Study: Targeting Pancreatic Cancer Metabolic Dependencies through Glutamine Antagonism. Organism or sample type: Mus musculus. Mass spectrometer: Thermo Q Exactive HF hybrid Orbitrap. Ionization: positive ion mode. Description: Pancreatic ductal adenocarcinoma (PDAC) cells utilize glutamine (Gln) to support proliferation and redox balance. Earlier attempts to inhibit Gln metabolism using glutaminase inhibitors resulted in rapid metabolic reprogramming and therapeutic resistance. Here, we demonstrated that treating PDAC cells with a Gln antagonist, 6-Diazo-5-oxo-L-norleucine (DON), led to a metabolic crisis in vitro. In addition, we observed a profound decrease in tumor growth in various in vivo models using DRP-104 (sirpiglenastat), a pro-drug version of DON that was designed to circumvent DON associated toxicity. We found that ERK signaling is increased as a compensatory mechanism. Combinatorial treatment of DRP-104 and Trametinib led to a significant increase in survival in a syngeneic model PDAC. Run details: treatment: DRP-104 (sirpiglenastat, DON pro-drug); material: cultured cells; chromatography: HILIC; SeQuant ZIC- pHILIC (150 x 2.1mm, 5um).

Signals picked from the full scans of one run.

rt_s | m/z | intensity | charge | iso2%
11 | 298.2217 | 1.1e5 | - | -
11 | 157.1336 | 1.1e5 | - | -
11 | 193.1436 | 9.8e4 | - | -
11 | 96.0560 | 9.5e4 | - | -
11 | 326.2165 | 9.5e4 | - | -
11 | 240.2316 | 9.2e4 | - | -
11 | 282.2784 | 8.9e4 | - | -
11 | 266.2318 | 8.6e4 | - | -
11 | 256.2627 | 8.6e4 | - | -
11 | 174.1277 | 8.1e4 | - | -
11 | 115.0755 | 8.1e4 | - | -
11 | 156.1384 | 7.7e4 | - | -
11 | 139.1190 | 7.5e4 | - | -
11 | 78.0193 | 7.1e4 | - | -
11 | 113.0600 | 7.1e4 | - | -
11 | 196.1333 | 7.0e4 | - | -
11 | 101.0601 | 7.0e4 | - | -
11 | 252.1799 | 6.9e4 | - | -
11 | 314.2161 | 6.8e4 | - | -
11 | 142.0862 | 6.8e4 | - | -
11 | 170.1177 | 5.9e4 | - | -
11 | 238.1646 | 5.8e4 | - | -
11 | 111.0443 | 5.7e4 | - | -
11 | 192.1383 | 5.7e4 | - | -
11 | 127.0727 | 5.6e4 | - | -
11 | 84.0562 | 5.5e4 | - | -
11 | 172.1332 | 5.4e4 | - | -
11 | 127.0615 | 5.4e4 | - | -
11 | 296.2066 | 5.2e4 | - | -
11 | 164.1072 | 5.2e4 | - | -
11 | 179.1279 | 5.0e4 | - | -
11 | 684.2019 | 4.9e4 | 1 | -
11 | 186.1852 | 4.7e4 | - | -
11 | 165.1121 | 4.6e4 | - | -
11 | 178.0353 | 4.3e4 | - | -
11 | 268.1031 | 4.3e4 | - | -
11 | 178.0863 | 4.1e4 | - | -
11 | 186.1488 | 3.9e4 | - | -
11 | 187.1265 | 3.9e4 | - | -
11 | 227.1753 | 3.9e4 | - | -
